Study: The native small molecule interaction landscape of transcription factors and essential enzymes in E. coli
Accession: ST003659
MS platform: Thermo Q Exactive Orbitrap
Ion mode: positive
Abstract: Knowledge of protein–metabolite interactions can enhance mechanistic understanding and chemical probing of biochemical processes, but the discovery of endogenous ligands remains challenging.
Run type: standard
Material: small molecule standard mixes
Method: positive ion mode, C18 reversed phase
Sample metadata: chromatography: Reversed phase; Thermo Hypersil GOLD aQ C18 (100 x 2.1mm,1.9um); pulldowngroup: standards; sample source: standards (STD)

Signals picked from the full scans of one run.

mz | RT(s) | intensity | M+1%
299.222 | 304 | 3.1e5 | 18
258.279 | 306 | 2.8e5 | 18
309.204 | 308 | 1.4e6 | 17
199.169 | 308 | 5.6e5 | 13
425.215 | 311 | 3.1e5 | 21
417.174 | 315 | 4.2e5 | 20
273.206 | 316 | 4.7e5 | 17
295.189 | 316 | 4.0e5 | 17
228.232 | 318 | 6.2e5 | 15
592.542 | 323 | 6.1e5 | 39
377.125 | 325 | 9.5e6 | 17
393.120 | 325 | 4.3e5 | 18
218.977 | 325 | 2.5e5 | -
417.065 | 326 | 4.9e5 | 16
226.952 | 326 | 2.6e5 | -
223.064 | 327 | 6.3e5 | -
237.079 | 327 | 4.8e5 | -
225.043 | 327 | 2.4e5 | -
251.047 | 328 | 2.7e5 | -
427.246 | 329 | 9.1e5 | 25
429.262 | 329 | 7.9e5 | 26
407.279 | 329 | 7.8e5 | 27
405.264 | 329 | 3.3e5 | 29
468.390 | 336 | 6.4e5 | 26
424.363 | 336 | 3.4e5 | 24
285.243 | 336 | 2.6e5 | 21
512.416 | 337 | 5.8e5 | 30
556.442 | 337 | 4.0e5 | 33
600.469 | 337 | 2.8e5 | 33
389.269 | 340 | 9.0e5 | 26
330.337 | 343 | 2.9e5 | 24
427.246 | 344 | 8.2e5 | 27
405.264 | 344 | 3.0e5 | 28
637.306 | 348 | 3.6e6 | 37
654.332 | 348 | 8.2e5 | 37
659.288 | 348 | 6.6e5 | 33
371.101 | 348 | 3.6e5 | 26
475.297 | 349 | 6.8e5 | 31
614.484 | 352 | 4.5e5 | 35
482.405 | 353 | 1.3e6 | 26
526.432 | 353 | 1.0e6 | 31
438.379 | 353 | 7.6e5 | 28
570.458 | 353 | 6.7e5 | 33
443.334 | 353 | 4.8e5 | 23
321.261 | 353 | 4.5e5 | -
658.510 | 353 | 2.9e5 | 37
487.361 | 353 | 2.9e5 | 26
399.308 | 353 | 2.9e5 | 24
338.342 | 357 | 2.6e5 | 23
339.272 | 358 | 3.9e5 | -
299.062 | 359 | 1.3e6 | -
297.082 | 359 | 1.1e6 | -
281.051 | 359 | 3.5e5 | -
409.114 | 359 | 3.1e5 | 29
313.077 | 359 | 2.4e5 | -
256.263 | 360 | 3.7e6 | 17
457.350 | 367 | 3.6e5 | -
353.266 | 368 | 1.9e7 | 21
313.273 | 368 | 1.5e7 | 21
331.284 | 368 | 6.6e6 | 21
239.237 | 368 | 1.3e6 | 18
431.209 | 368 | 1.2e6 | 24
379.262 | 368 | 6.4e5 | 20
271.263 | 368 | 4.8e5 | 20
374.307 | 368 | 4.3e5 | 24
584.473 | 368 | 4.2e5 | 38
348.310 | 368 | 3.9e5 | 23
257.247 | 368 | 3.8e5 | 23
357.281 | 368 | 3.0e5 | 19
628.499 | 368 | 2.7e5 | 36
496.421 | 369 | 7.4e5 | 33
540.447 | 369 | 5.9e5 | 31
452.394 | 369 | 5.9e5 | 27
413.324 | 369 | 2.4e5 | 28
282.279 | 370 | 2.1e6 | 20
341.287 | 370 | 7.6e5 | -
323.276 | 370 | 6.9e5 | 22
304.261 | 370 | 2.3e5 | 22
371.101 | 384 | 1.3e6 | 31
338.342 | 384 | 1.1e6 | 23
355.070 | 384 | 8.5e5 | 28
478.178 | 384 | 4.1e5 | 40
327.289 | 384 | 2.9e5 | -
355.302 | 385 | 4.3e5 | 25
406.329 | 385 | 2.8e5 | 34
358.368 | 388 | 2.8e5 | 26
329.177 | 389 | 1.5e6 | 17
311.167 | 389 | 1.3e6 | 16
343.193 | 389 | 8.4e5 | 19
271.263 | 389 | 7.6e5 | 17
567.407 | 389 | 2.8e5 | 40
365.285 | 390 | 7.8e5 | 24
381.317 | 390 | 3.1e5 | -
284.295 | 391 | 3.7e6 | 19
306.277 | 391 | 2.8e5 | 33
517.308 | 392 | 3.3e5 | 37
557.209 | 393 | 7.5e5 | 20
310.310 | 395 | 6.6e5 | -
446.347 | 396 | 1.7e6 | 28
299.221 | 396 | 1.4e6 | 16
451.302 | 396 | 7.7e5 | 31
381.297 | 397 | 2.8e7 | 23
341.305 | 397 | 1.9e7 | 23
359.315 | 397 | 9.2e6 | 24
325.292 | 397 | 8.7e6 | 22
459.240 | 397 | 1.5e6 | 24
267.268 | 397 | 1.4e6 | 19
376.342 | 397 | 8.4e5 | 21
407.293 | 397 | 8.0e5 | 23
285.278 | 397 | 6.4e5 | 20
299.294 | 397 | 5.8e5 | 22
402.338 | 397 | 4.7e5 | 26
712.644 | 397 | 3.5e5 | 56
413.235 | 397 | 2.7e5 | -
449.211 | 397 | 2.6e5 | 25
385.312 | 397 | 2.4e5 | 20
379.300 | 398 | 5.6e5 | 23
391.284 | 402 | 2.0e7 | 27
413.266 | 402 | 1.5e7 | 26
279.159 | 402 | 2.6e6 | 16
436.342 | 402 | 1.0e6 | 30
167.034 | 402 | 7.4e5 | 9
491.209 | 402 | 7.1e5 | 32
803.542 | 402 | 4.5e5 | 59
163.039 | 402 | 3.4e5 | -
422.326 | 402 | 3.1e5 | -
371.315 | 404 | 7.9e5 | 26
393.298 | 405 | 5.5e5 | 26
552.196 | 405 | 4.5e5 | 46
489.313 | 408 | 7.3e5 | 32
369.318 | 408 | 5.2e5 | -
270.315 | 408 | 2.5e5 | -
459.302 | 409 | 1.1e6 | 29
432.332 | 416 | 2.8e5 | 26
585.240 | 417 | 3.0e6 | 24
590.196 | 417 | 8.9e5 | 23
371.224 | 417 | 7.5e5 | 20
413.344 | 417 | 2.5e5 | -
339.198 | 418 | 1.2e6 | 21
357.208 | 418 | 1.1e6 | 21
299.294 | 418 | 6.4e5 | 20
595.584 | 418 | 3.1e5 | 46
307.261 | 418 | 2.8e5 | -
312.326 | 419 | 5.9e5 | 22
338.342 | 422 | 2.1e6 | 24
226.951 | 422 | 9.0e5 | -
367.300 | 422 | 5.4e5 | 23
801.552 | 422 | 4.0e5 | 54
219.174 | 422 | 3.8e5 | -
492.193 | 423 | 6.5e5 | 38
409.329 | 423 | 3.1e5 | 26
383.334 | 425 | 4.5e5 | -
494.319 | 427 | 7.1e6 | 31
477.293 | 427 | 5.6e6 | 31
499.275 | 427 | 2.6e6 | 30
421.230 | 427 | 1.7e6 | 26
365.167 | 427 | 8.0e5 | 23
522.351 | 427 | 4.7e5 | 32
253.042 | 427 | 3.4e5 | -
508.335 | 427 | 2.8e5 | 24
328.321 | 428 | 4.1e5 | -
647.422 | 428 | 2.6e5 | 36
271.263 | 429 | 4.1e5 | 20
581.568 | 429 | 2.6e5 | 38
453.441 | 434 | 2.7e5 | 36
587.309 | 435 | 7.4e5 | 37
385.331 | 435 | 2.9e5 | -
359.333 | 436 | 3.5e5 | -
679.448 | 437 | 4.4e5 | 49
613.271 | 439 | 7.4e6 | 25
618.226 | 439 | 2.4e6 | 24
365.321 | 441 | 3.7e5 | -
226.951 | 442 | 7.1e5 | -
566.212 | 442 | 5.1e5 | 45
593.598 | 443 | 1.8e7 | 42
615.580 | 443 | 4.8e6 | 41
638.655 | 444 | 7.3e5 | 42
443.140 | 444 | 2.8e5 | -
340.357 | 444 | 2.3e5 | -
639.629 | 445 | 3.0e6 | 52
476.198 | 445 | 1.7e6 | 37
369.122 | 445 | 5.6e5 | 28
459.171 | 445 | 5.0e5 | 35
309.297 | 445 | 4.1e5 | 26
481.154 | 445 | 3.9e5 | 39
329.323 | 446 | 5.9e6 | 22
632.276 | 446 | 1.8e6 | 26
678.506 | 446 | 1.6e6 | 40
654.258 | 446 | 9.4e5 | 24
536.165 | 446 | 6.1e5 | 49
310.309 | 446 | 3.5e5 | -
651.651 | 446 | 2.5e5 | 45
447.346 | 447 | 2.4e5 | 29
399.347 | 450 | 7.0e5 | -
344.342 | 459 | 9.7e6 | -
481.473 | 459 | 8.4e5 | 33
315.307 | 460 | 2.8e5 | -
299.294 | 462 | 2.4e5 | 21
641.303 | 463 | 9.8e6 | 29
646.258 | 463 | 3.7e6 | 28
510.311 | 464 | 4.0e5 | 40
550.217 | 465 | 5.1e6 | 50
625.381 | 465 | 2.0e6 | 44
533.191 | 465 | 4.3e5 | 51
555.173 | 465 | 4.2e5 | 53
647.363 | 465 | 3.5e5 | 44
221.084 | 465 | 2.5e5 | -
579.533 | 466 | 2.4e5 | 41
610.184 | 467 | 9.8e5 | 51
619.527 | 467 | 2.6e5 | 46
682.290 | 470 | 2.7e6 | 29
660.308 | 471 | 4.5e6 | 29
970.613 | 471 | 5.0e5 | 48
365.321 | 477 | 4.3e5 | 22
427.378 | 478 | 2.7e5 | -
653.644 | 482 | 3.2e5 | -
509.504 | 486 | 7.2e6 | 34
531.486 | 486 | 2.0e6 | 36
684.203 | 486 | 4.8e5 | 65
554.562 | 486 | 3.3e5 | 38
624.236 | 487 | 2.2e6 | 54
669.335 | 490 | 6.9e6 | 30
674.290 | 490 | 2.6e6 | 31
385.346 | 496 | 3.1e6 | 30
407.327 | 496 | 5.9e5 | 30
763.377 | 497 | 9.8e5 | 55
663.453 | 498 | 1.9e8 | 46
685.435 | 498 | 3.3e7 | 48
708.511 | 498 | 1.3e7 | 49
750.557 | 498 | 1.0e7 | 52
764.573 | 498 | 6.2e6 | 49
721.505 | 498 | 5.5e6 | 43
736.542 | 498 | 5.4e6 | 49
973.758 | 498 | 3.7e6 | 74
694.495 | 498 | 3.6e6 | 46
607.390 | 498 | 2.7e6 | 42
680.479 | 498 | 1.8e6 | 41
731.489 | 498 | 9.4e5 | 55
327.077 | 498 | 8.0e5 | 19
742.495 | 498 | 7.1e5 | 57
790.402 | 498 | 6.9e5 | 57
836.408 | 498 | 3.0e5 | 60
495.265 | 498 | 2.7e5 | -
383.140 | 498 | 2.7e5 | -
677.466 | 498 | 2.6e5 | 44
439.202 | 498 | 2.6e5 | -
173.961 | 498 | 2.5e5 | -
343.339 | 499 | 3.9e7 | -
345.335 | 499 | 1.1e6 | 26
345.345 | 499 | 9.9e5 | 10
365.320 | 499 | 8.3e5 | 27
311.312 | 499 | 8.1e5 | 23
701.409 | 499 | 4.9e5 | 47
512.503 | 501 | 5.0e5 | -
523.519 | 502 | 6.9e5 | 34
698.255 | 511 | 4.2e5 | 60
371.370 | 516 | 4.2e5 | -
537.535 | 519 | 1.2e8 | 37
559.517 | 519 | 3.7e7 | 37
582.592 | 519 | 7.3e6 | 38
282.278 | 519 | 3.1e6 | 21
595.587 | 519 | 2.3e6 | 35
610.624 | 519 | 1.8e6 | 45
281.294 | 519 | 8.0e5 | 19
328.339 | 519 | 6.6e5 | 22
568.577 | 519 | 3.9e5 | 32
637.459 | 519 | 3.9e5 | 41
624.640 | 519 | 3.8e5 | 36
847.840 | 519 | 3.2e5 | 67
365.320 | 520 | 4.3e5 | -
575.489 | 520 | 2.9e5 | 43
697.365 | 524 | 2.0e6 | 31
702.320 | 524 | 8.2e5 | 33
563.551 | 531 | 3.3e5 | 41
551.551 | 541 | 1.5e6 | 39
573.533 | 541 | 4.6e5 | 35
540.534 | 547 | 2.5e5 | 39
621.630 | 548 | 4.2e5 | 44
610.624 | 564 | 7.4e6 | 45
623.619 | 564 | 2.8e6 | 41
638.655 | 564 | 1.9e6 | 49
652.672 | 564 | 6.0e5 | 42
565.567 | 565 | 8.5e7 | 39
587.549 | 565 | 3.6e7 | 41
282.278 | 565 | 1.2e6 | 19
310.309 | 565 | 8.9e5 | 20
596.609 | 565 | 6.5e5 | 39
665.491 | 565 | 3.4e5 | 49
692.515 | 565 | 3.2e5 | 45
281.295 | 565 | 2.5e5 | -
226.951 | 569 | 8.0e5 | -
725.396 | 569 | 3.2e5 | 39
647.558 | 570 | 2.7e5 | 47
591.496 | 575 | 2.7e5 | 41
